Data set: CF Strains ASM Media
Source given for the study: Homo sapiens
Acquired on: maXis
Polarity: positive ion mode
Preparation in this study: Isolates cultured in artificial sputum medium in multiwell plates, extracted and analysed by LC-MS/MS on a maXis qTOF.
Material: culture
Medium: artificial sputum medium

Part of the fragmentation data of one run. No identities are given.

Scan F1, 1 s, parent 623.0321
mz,intensity
125.9884,22
290.9267,29
331.9583,32
333.9463,22
352.9437,32
455.9892,25
475.9949,25
477.9823,68
540.0046,100
623.0323,89

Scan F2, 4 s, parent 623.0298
mz,intensity
291.9495,30
331.9487,31
351.9521,25
393.9759,30
455.9915,55
475.9977,28
477.9908,39
540.0093,100
558.0197,73
623.0313,95

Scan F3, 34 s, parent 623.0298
mz,intensity
180.9038,15
372.9532,14
393.9711,15
413.9760,20
475.9950,18
477.9873,37
540.0068,47
558.0156,25
559.0097,11
623.0314,100

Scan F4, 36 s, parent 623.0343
mz,intensity
123.9971,18
331.9568,21
353.9513,17
393.9756,18
475.9951,26
477.9916,51
540.0031,75
541.0024,16
558.0104,43
623.0294,100

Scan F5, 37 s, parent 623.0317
mz,intensity
354.9319,23
393.9696,66
413.9791,24
457.9811,41
475.9884,56
477.9897,55
540.0055,96
541.0104,30
558.0126,38
623.0294,100

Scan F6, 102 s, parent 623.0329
mz,intensity
199.0551,21
331.9559,19
393.9695,25
434.9739,21
455.9893,24
475.9978,42
477.9881,55
540.0069,100
558.0193,26
623.0344,80

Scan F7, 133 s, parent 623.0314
mz,intensity
393.9659,19
415.9703,20
455.9828,16
457.9681,20
475.9961,53
477.9847,25
540.0012,93
541.0327,29
558.0106,29
623.0295,100

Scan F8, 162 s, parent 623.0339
mz,intensity
168.0577,22
393.9693,41
413.9782,31
455.9818,34
475.9964,25
477.9920,64
540.0111,79
540.9996,26
558.0129,32
623.0321,100

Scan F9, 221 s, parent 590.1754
mz,intensity
103.0272,11
121.0859,13
160.0397,10
198.8589,11
213.0630,49
213.1217,12
294.1186,25
295.1225,11
372.0986,100
372.8994,12

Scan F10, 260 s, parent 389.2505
mz,intensity
129.0998,13
149.0261,14
202.1023,15
202.1294,12
224.0298,15
248.8593,13
267.0707,12
309.7246,12
369.9456,12
389.2495,100

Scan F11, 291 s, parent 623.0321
mz,intensity
331.9577,35
364.8858,18
413.9781,23
415.9748,43
455.9825,24
475.9942,26
477.9908,30
519.9895,22
540.0037,90
623.0327,100

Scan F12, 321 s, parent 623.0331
mz,intensity
103.9898,20
224.8874,18
351.9590,23
364.9957,18
475.9841,22
477.9885,24
540.0128,100
557.9999,20
558.0303,23
623.0358,59

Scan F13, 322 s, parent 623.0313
mz,intensity
227.9832,22
265.0603,24
299.1199,21
393.9702,32
395.9663,36
433.9999,23
478.9911,28
540.0069,100
558.0161,31
623.0290,92

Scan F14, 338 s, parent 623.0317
mz,intensity
125.9929,19
455.9863,20
457.9825,22
475.9957,34
477.9883,20
540.0059,53
541.0027,26
558.0140,33
621.4144,100
623.0286,65

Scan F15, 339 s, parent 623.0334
mz,intensity
131.0109,20
331.9550,27
343.2243,21
410.1731,22
477.9871,46
520.7202,22
540.0084,65
558.0194,30
621.4092,51
623.0341,100

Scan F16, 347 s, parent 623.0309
mz,intensity
80.9492,24
186.1217,24
248.9847,36
273.0223,24
415.9697,32
477.9946,34
540.0040,100
620.3948,36
621.4174,30
623.0323,66

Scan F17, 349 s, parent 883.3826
mz,intensity
83.0027,7
120.0839,11
190.0582,9
244.8707,8
337.2365,9
391.4417,9
453.1866,100
454.1886,36
455.1983,13
851.0013,8

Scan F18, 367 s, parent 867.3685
mz,intensity
130.1544,4
217.0865,4
304.9642,4
415.0991,3
437.1964,11
453.1680,100
454.1688,21
455.1686,13
722.9879,4
751.0595,4

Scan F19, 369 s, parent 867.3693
mz,intensity
176.9441,11
186.0865,11
359.0278,11
437.1925,34
453.1678,100
454.1695,72
455.1601,15
456.1622,10
461.1899,12
693.1677,11

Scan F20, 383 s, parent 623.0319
mz,intensity
125.9907,35
272.8748,31
289.9416,42
309.9543,32
391.9853,30
415.9764,36
456.9982,42
477.9873,45
540.0082,100
623.0339,60

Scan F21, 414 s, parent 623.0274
mz,intensity
115.9958,25
125.9861,23
289.9391,36
393.9674,52
415.9749,32
475.8831,23
477.9785,52
540.0043,76
558.0176,56
623.0273,100

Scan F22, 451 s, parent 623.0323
mz,intensity
289.9394,34
329.9649,22
355.3988,26
373.9753,22
393.9651,29
455.9852,36
475.9885,42
477.9873,40
540.0092,100
623.0314,22

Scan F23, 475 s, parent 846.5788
mz,intensity
87.0424,12
155.1548,12
175.1349,15
183.9371,12
184.0731,100
233.1722,13
661.6191,25
753.0773,13
807.9946,20
846.5834,26

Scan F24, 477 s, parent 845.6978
mz,intensity
87.0458,46
115.0813,15
124.9970,16
145.1006,18
184.0717,100
185.0806,18
203.1226,25
285.2534,16
661.6198,16
662.6080,16

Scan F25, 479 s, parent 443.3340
mz,intensity
123.1199,10
132.1716,7
135.0021,9
252.0430,10
263.2352,10
267.1293,11
308.2886,8
427.3135,8
440.4803,8
443.3343,100

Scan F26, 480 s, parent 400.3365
mz,intensity
109.1027,100
112.1110,78
116.0708,89
184.0720,85
191.0188,88
217.0983,85
264.2621,91
269.1246,97
353.2172,80
359.2161,89

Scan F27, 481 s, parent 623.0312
mz,intensity
211.1413,33
217.1187,33
295.9303,32
352.9369,35
386.2366,33
393.9691,53
496.3318,33
558.0085,39
621.1302,33
623.0226,100

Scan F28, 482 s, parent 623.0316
mz,intensity
103.0049,37
119.0905,41
135.0020,39
170.9717,35
288.9346,33
351.9581,55
455.9921,72
477.9915,44
540.0043,100
623.0308,81

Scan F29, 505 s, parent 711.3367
mz,intensity
204.0645,8
237.1166,11
300.9960,9
354.2625,10
377.2654,9
378.3277,10
378.8578,9
637.1659,10
708.4880,9
711.3388,100

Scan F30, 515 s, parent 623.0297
mz,intensity
77.0868,24
228.8998,26
393.9705,23
432.9904,29
457.9640,25
477.9891,53
497.9851,26
540.0031,100
558.0164,28
623.0308,68

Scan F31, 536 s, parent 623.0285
mz,intensity
184.8928,39
246.2294,42
261.2076,42
331.9540,64
337.1788,38
371.9715,40
539.3230,39
540.0106,58
619.3394,40
623.0304,100

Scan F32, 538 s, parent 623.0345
mz,intensity
123.0869,62
171.1019,48
185.1334,45
475.9892,90
477.9838,71
540.0115,52
558.0161,45
559.0293,52
586.6475,46
623.0314,100

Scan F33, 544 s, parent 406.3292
mz,intensity
124.9978,31
126.1624,19
159.0840,13
184.0715,100
184.1014,11
185.0736,12
242.7448,12
264.2708,49
267.1031,12
368.3873,16

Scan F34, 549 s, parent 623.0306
mz,intensity
151.1156,75
208.9661,87
264.2681,69
393.9668,92
477.9817,71
527.3818,68
540.0048,100
558.0212,94
620.7540,70
623.0337,93

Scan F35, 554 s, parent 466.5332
mz,intensity
85.1042,9
101.0714,10
135.9902,10
156.0600,7
184.0697,7
205.1478,8
214.2522,8
216.1418,10
219.9636,8
466.5337,100

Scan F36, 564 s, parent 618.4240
mz,intensity
160.1040,71
233.1719,100
239.0216,50
278.1743,48
287.8383,60
363.2821,48
453.3738,64
479.4338,48
614.6641,52
615.5836,66

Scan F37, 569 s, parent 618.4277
mz,intensity
120.9681,52
121.0643,50
254.9583,51
286.1309,47
327.3382,46
346.2107,46
415.2175,44
517.4241,51
615.5869,50
616.5710,100

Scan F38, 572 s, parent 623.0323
mz,intensity
229.1376,30
253.1172,28
290.9183,29
351.9631,30
475.9967,40
477.9924,42
540.0081,100
540.1447,28
558.0137,46
623.0416,89

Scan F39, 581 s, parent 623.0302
mz,intensity
125.9916,28
181.1227,28
269.9440,28
287.9493,27
376.9721,25
459.9916,29
478.9633,32
478.9965,29
540.0121,52
623.0295,100

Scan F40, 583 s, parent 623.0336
mz,intensity
101.0974,85
184.8928,78
207.1028,96
321.8086,84
475.9932,88
558.0156,74
620.3656,98
621.3687,79
621.4271,79
623.0325,100

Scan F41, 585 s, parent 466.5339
mz,intensity
107.0508,7
184.0709,8
242.2834,7
243.8769,6
249.0948,9
268.2972,7
305.7671,6
353.2324,6
448.7547,9
466.5353,100

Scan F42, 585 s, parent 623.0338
mz,intensity
179.0792,43
241.2207,37
251.1635,41
336.9890,39
413.9683,44
477.9933,54
540.0072,100
615.5508,39
620.3695,37
623.0344,57

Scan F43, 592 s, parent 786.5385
mz,intensity
117.0907,16
157.0999,10
175.1336,22
184.0740,100
186.1224,22
215.1458,17
233.1744,11
244.1619,12
291.2202,9
302.2031,9

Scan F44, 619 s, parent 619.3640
mz,intensity
124.0016,44
242.9804,41
246.9815,37
360.1399,38
455.9944,48
458.9943,37
482.4148,37
540.0057,70
607.8859,35
619.3646,100

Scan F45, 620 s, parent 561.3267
mz,intensity
282.2804,45
283.2852,13
299.3126,16
307.1058,14
309.3286,14
310.3115,52
419.2455,18
559.3838,68
559.5164,100
561.3298,59

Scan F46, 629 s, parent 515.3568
mz,intensity
107.9722,14
241.1067,13
255.2504,14
257.2264,15
257.2694,20
283.2668,14
381.7985,21
469.3589,14
512.5117,13
515.3532,100

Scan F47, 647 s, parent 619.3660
mz,intensity
168.8938,23
249.8987,26
283.2763,29
284.3044,24
416.9242,24
477.9829,35
573.3569,28
616.5898,36
617.4071,24
619.3666,100

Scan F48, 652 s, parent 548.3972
mz,intensity
196.8683,30
251.0848,30
296.3310,28
336.9890,30
356.1526,29
373.0573,33
515.3703,100
545.3596,30
546.2559,34
546.6091,49

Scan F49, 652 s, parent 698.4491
mz,intensity
87.0440,87
157.1227,60
215.1640,60
293.2014,54
372.0713,61
529.0363,65
577.4904,72
584.9784,56
679.4465,83
680.4501,100

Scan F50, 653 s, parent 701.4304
mz,intensity
123.1178,12
135.1038,12
145.0804,11
195.1037,12
197.0829,13
200.1252,16
291.1184,11
361.1176,13
699.4579,13
701.4294,100

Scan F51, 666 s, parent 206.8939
mz,intensity
80.9440,7
82.9449,11
83.0627,13
105.0407,10
124.0848,10
148.0885,7
149.0629,21
150.0036,9
150.0643,100
166.1024,12

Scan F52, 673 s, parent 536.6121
mz,intensity
184.8874,9
281.2955,10
282.2790,100
283.2812,16
283.3196,14
284.2875,18
299.3043,9
459.7401,9
534.5458,9
536.6147,19

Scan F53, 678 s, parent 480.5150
mz,intensity
101.0693,14
102.0911,17
122.0130,13
124.0901,16
202.2143,15
230.2521,14
255.2817,13
256.2551,13
388.4314,17
480.5210,100

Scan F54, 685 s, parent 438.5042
mz,intensity
82.9469,10
87.0444,11
107.9681,14
121.0272,12
132.9844,10
161.0965,12
186.2225,12
242.2780,10
243.2877,11
438.5012,100

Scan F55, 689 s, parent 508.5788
mz,intensity
86.0992,13
100.1164,13
107.9638,13
256.2594,17
258.2740,13
282.3117,13
287.1781,14
469.3740,21
506.5112,14
508.5760,100

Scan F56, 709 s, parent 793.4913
mz,intensity
260.1739,14
265.1415,12
274.9375,13
282.9350,12
292.9936,15
504.3489,11
686.8447,15
747.4745,12
791.5338,13
793.4921,100

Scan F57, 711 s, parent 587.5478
mz,intensity
136.0063,11
151.0742,12
190.9061,10
311.3009,11
362.1758,11
418.2472,11
427.0135,11
547.0080,14
582.4753,10
587.5492,100

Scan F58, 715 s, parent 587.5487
mz,intensity
120.0428,16
251.1131,14
284.8141,11
400.2541,11
415.1078,14
474.3175,15
531.3869,15
581.2629,12
585.5513,12
587.5445,100

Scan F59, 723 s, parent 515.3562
mz,intensity
121.0619,12
222.2156,13
224.0358,15
256.2666,20
269.2517,16
283.2649,24
336.7989,17
407.7410,14
499.3878,12
515.3493,100

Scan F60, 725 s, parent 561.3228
mz,intensity
208.8915,15
254.8214,15
256.2672,17
282.2699,27
284.2940,15
515.3086,18
522.5679,14
559.3809,58
559.5133,100
561.3232,63
